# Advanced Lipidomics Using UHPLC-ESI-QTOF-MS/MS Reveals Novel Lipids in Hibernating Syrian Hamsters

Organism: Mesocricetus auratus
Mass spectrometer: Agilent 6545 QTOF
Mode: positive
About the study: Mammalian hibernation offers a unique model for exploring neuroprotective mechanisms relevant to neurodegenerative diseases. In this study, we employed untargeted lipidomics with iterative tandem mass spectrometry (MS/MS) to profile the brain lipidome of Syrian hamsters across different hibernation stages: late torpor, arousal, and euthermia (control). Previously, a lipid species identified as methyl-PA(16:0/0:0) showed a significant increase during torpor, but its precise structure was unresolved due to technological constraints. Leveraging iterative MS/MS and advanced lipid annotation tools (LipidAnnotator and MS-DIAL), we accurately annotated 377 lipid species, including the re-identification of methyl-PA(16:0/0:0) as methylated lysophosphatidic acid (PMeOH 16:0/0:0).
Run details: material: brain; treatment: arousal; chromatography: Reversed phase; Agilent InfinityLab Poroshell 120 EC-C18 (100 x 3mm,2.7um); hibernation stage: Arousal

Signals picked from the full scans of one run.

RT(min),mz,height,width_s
15.07,226.993,9.8e2,14
15.07,177.014,6.4e2,28
15.07,823.750,5.7e2,14
15.07,108.081,5.5e2,30
15.09,183.185,6.5e2,13
15.09,993.966,5.0e2,9
15.09,617.006,5.0e2,13
15.10,549.972,5.2e2,71
15.12,333.300,6.2e2,19
15.12,898.972,5.9e2,72
15.12,824.517,5.3e2,19
15.14,198.993,1.3e3,349
15.14,300.289,5.9e2,67
15.14,760.579,5.2e2,30
15.14,458.326,5.1e2,8
15.15,1023.891,8.6e2,31
15.15,586.461,5.8e2,43
15.15,144.102,5.7e2,20
15.15,179.035,5.5e2,6
15.15,192.138,5.5e2,21
15.19,105.029,4.2e3,358
15.19,241.039,2.7e3,345
15.19,904.832,1.1e3,10
15.19,349.020,5.9e2,46
15.19,925.763,5.7e2,9
15.19,926.767,5.5e2,4
15.19,436.382,5.4e2,14
15.19,616.463,5.2e2,16
15.20,945.859,3.6e3,11
15.20,883.770,8.4e2,10
15.20,909.787,7.0e2,9
15.20,355.033,6.0e2,87
15.22,878.816,1.6e3,12
15.22,136.112,5.2e2,13
15.24,243.978,9.1e2,127
15.24,199.187,8.5e2,340
15.24,736.997,5.5e2,31
15.24,906.846,5.2e2,13
15.25,873.730,2.8e3,10
15.25,857.756,2.7e3,10
